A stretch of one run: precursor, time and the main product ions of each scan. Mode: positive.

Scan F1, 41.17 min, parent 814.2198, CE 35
271.004;0.39 272.070;0.38 317.166;0.13 318.109;0.11 433.176;0.45 434.221;0.56 520.181;0.08 548.097;0.09 565.083;0.31 566.108;1.00 596.144;0.10 608.197;0.09 638.037;0.06 652.203;0.07 681.136;0.12 682.171;0.88 728.164;0.15 796.033;0.13.

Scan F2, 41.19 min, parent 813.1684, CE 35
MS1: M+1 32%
271.139;0.15 317.215;0.18 359.080;0.05 433.232;0.19 547.161;0.08 565.073;1.00 607.159;0.05 681.077;0.21 795.061;0.07.

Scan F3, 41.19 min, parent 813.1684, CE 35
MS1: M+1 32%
271.070;0.45 272.064;0.23 317.135;0.13 318.174;0.12 433.125;0.35 434.148;0.50 520.244;0.07 548.263;0.10 565.068;0.42 566.108;1.00 590.200;0.05 596.166;0.07 608.190;0.06 681.093;0.12 682.112;0.77 728.270;0.08 770.048;0.05 796.138;0.14.

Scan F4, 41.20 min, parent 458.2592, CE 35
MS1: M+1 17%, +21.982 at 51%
279.098;1.00.

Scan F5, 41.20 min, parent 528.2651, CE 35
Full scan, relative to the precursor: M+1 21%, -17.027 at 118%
257.232;0.14 338.996;0.39 353.342;0.43 395.151;0.12 400.893;0.21 414.215;0.25 430.370;0.45 438.159;0.13 463.359;0.20 468.454;0.11 474.284;0.16 484.267;0.29 485.493;0.12 492.081;0.11 496.148;0.21 510.473;1.00 511.441;0.14 512.083;0.13.

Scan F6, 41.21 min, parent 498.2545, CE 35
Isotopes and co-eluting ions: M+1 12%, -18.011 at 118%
168.984;0.10 187.046;1.00 316.166;0.30 331.283;0.12 334.258;0.08 335.754;0.06 336.407;0.04 348.687;0.44 439.360;0.07 440.226;0.11 444.145;0.22 462.160;0.38 475.948;0.04 480.132;0.59.

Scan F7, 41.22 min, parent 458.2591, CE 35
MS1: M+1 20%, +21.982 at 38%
279.187;1.00.

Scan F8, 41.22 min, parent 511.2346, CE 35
453.250;1.00 454.290;0.08 492.547;0.10 493.254;0.18 494.189;0.15.

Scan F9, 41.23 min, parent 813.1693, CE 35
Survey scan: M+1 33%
271.043;0.19 287.092;1.00 317.100;0.11 318.175;0.08 319.066;0.04 433.136;0.06 434.123;0.08 435.191;0.04 549.305;0.06 565.134;0.20 566.146;0.32 567.197;0.57 609.184;0.05 681.137;0.04 682.169;0.11 683.248;0.10 797.099;0.08.

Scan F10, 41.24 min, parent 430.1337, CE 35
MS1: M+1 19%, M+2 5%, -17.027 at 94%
191.016;0.14 203.145;0.19 220.282;0.19 231.164;0.20 267.179;0.43 273.061;0.14 289.074;0.14 315.112;0.11 324.219;0.12 356.025;0.14 359.270;0.17 363.280;0.13 385.083;0.43 386.021;0.24 401.220;0.18 402.381;0.16 411.122;0.35 412.340;1.00.

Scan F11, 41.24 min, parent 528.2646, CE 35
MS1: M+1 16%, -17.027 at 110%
189.094;0.09 279.179;0.15 321.126;0.10 322.992;0.27 338.752;0.41 341.890;0.09 349.029;0.09 365.264;0.13 366.293;1.00 376.210;0.11 414.102;0.12 430.328;0.25 431.358;0.11 447.281;0.19 478.357;0.10 496.137;0.12 510.378;0.86 511.288;0.11.

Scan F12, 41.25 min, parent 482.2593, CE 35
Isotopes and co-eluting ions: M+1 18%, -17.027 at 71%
171.029;0.11 274.238;0.09 303.117;0.21 332.072;0.11 333.100;0.06 350.341;0.10 409.266;0.07 423.234;0.07 424.303;0.06 433.919;0.07 436.745;0.09 444.730;0.18 446.345;0.08 447.233;0.12 464.339;1.00 465.088;0.88 466.942;0.07 473.299;0.23.

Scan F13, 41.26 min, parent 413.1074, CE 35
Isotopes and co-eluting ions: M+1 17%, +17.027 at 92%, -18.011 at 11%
188.906;0.10 203.229;0.15 233.076;0.21 251.112;0.13 281.325;0.13 307.282;0.09 325.244;0.24 340.246;0.09 341.063;0.10 350.375;0.33 354.059;0.22 368.409;0.30 369.171;0.38 385.291;0.23 385.967;0.09 390.196;0.16 394.452;0.64 395.299;1.00.

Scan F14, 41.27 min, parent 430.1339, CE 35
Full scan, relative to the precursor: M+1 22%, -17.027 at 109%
147.000;0.22 185.207;0.15 249.250;0.21 267.095;0.17 365.915;0.26 369.438;0.18 371.441;0.11 377.033;0.24 386.221;0.13 391.385;0.14 393.303;0.24 394.425;0.35 395.105;1.00 407.857;0.34 411.350;0.30 412.245;0.87 413.270;0.52 420.841;0.17.

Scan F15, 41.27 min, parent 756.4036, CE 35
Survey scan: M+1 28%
234.987;0.05 278.988;0.06 322.957;0.05 499.193;0.07 540.441;0.10 541.068;1.00 702.797;0.12.

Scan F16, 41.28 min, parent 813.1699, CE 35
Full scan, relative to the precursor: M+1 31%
271.030;0.25 272.185;0.05 287.126;1.00 317.054;0.11 318.048;0.08 319.208;0.05 433.125;0.07 434.156;0.05 435.220;0.04 549.109;0.06 565.112;0.31 566.120;0.38 567.158;0.76 609.158;0.05 682.128;0.07 683.083;0.05 779.130;0.04 797.055;0.06.

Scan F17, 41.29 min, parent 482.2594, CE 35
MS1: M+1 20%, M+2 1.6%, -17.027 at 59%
151.015;0.06 155.093;0.06 170.962;0.24 303.083;0.06 318.203;0.08 320.241;0.06 341.218;0.06 345.295;0.05 350.152;0.19 353.227;0.06 359.200;0.14 416.713;0.06 418.652;0.07 423.351;0.09 436.198;0.18 446.381;0.09 464.338;1.00 465.063;0.60.

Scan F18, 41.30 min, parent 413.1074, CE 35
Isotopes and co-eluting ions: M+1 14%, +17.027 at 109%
147.138;0.20 166.169;0.17 184.118;0.17 233.252;0.26 250.264;0.26 250.947;0.23 312.833;0.12 315.113;0.15 341.316;0.11 343.005;0.21 350.424;0.15 367.152;0.22 368.736;0.11 382.688;0.11 383.450;0.12 385.222;0.11 394.235;1.00 395.292;1.00.

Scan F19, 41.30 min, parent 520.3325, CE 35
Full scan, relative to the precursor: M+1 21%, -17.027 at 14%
503.197;1.00.

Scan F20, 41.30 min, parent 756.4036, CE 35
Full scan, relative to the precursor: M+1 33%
235.046;0.07 278.894;0.07 323.003;0.04 367.005;0.04 499.094;0.07 540.506;0.11 541.139;1.00 702.947;0.12.

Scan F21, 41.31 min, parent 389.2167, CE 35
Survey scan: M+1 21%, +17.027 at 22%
178.169;0.16 206.975;0.17 208.946;0.33 221.960;0.26 227.107;0.55 285.237;0.22 300.252;0.23 327.386;0.19 329.101;0.28 331.016;0.22 343.138;0.38 345.019;0.33 347.366;0.17 357.306;0.36 358.684;0.26 361.148;0.18 371.219;1.00 380.136;0.16.

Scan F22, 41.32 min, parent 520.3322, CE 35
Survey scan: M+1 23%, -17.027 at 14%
503.212;1.00.

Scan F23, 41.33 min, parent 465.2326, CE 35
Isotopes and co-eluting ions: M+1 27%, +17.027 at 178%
285.269;0.11 302.342;0.14 303.249;0.46 304.209;0.08 321.141;0.07 345.252;0.09 375.313;0.07 379.285;0.09 393.481;0.09 407.188;0.12 411.132;0.16 419.294;0.09 421.177;0.32 423.424;0.40 429.196;0.27 447.174;1.00 447.997;0.12 456.455;0.15.

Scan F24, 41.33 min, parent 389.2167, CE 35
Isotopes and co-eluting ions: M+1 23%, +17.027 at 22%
189.106;0.13 205.950;0.29 222.089;0.15 226.236;0.24 253.140;0.16 292.951;0.13 300.302;0.38 315.086;0.22 325.157;0.26 339.183;0.14 341.288;0.45 343.386;0.13 353.789;0.24 361.300;0.23 370.998;1.00 372.274;0.12 380.188;0.38 381.016;0.38.

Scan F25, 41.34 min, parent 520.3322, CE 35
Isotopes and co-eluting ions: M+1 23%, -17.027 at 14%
504.112;1.00.

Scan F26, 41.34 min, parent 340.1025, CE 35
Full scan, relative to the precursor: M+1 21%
206.991;1.00 230.945;0.07 287.050;0.05 304.933;0.22.

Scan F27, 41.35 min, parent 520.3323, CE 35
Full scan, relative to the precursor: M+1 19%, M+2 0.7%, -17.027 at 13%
504.184;1.00.

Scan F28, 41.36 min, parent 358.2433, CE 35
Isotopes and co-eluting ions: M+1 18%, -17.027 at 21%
341.294;1.00.

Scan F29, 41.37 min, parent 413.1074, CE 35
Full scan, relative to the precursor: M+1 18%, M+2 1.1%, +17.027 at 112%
171.085;0.15 200.941;0.28 211.049;0.24 251.165;0.28 259.975;0.15 280.290;0.20 293.236;0.28 297.303;0.16 310.282;0.46 334.788;0.17 368.051;0.17 370.325;0.23 376.452;0.26 382.462;0.24 386.353;0.37 395.245;0.89 396.315;1.00 397.389;0.17.

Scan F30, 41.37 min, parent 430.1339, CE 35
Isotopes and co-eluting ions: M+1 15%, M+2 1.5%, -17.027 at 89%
251.040;0.11 253.870;0.11 303.009;0.10 354.226;0.11 357.294;0.17 366.870;0.23 368.118;0.12 371.448;0.11 373.290;0.14 381.784;0.28 385.248;0.53 387.209;0.76 395.123;0.24 396.155;0.57 399.190;0.11 412.694;0.48 413.296;1.00 414.064;0.44.

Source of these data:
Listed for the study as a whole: Petroselinum crispum, blank sample
Acquired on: LTQ-FT (Thermo Fisher Scientific)
Sample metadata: tissue: shoot; cultivar: Paramount; organism: Petroselinum crispum; treatment: greenhouse grown, 34S labeled
Title: LC-MS analysis of parsley
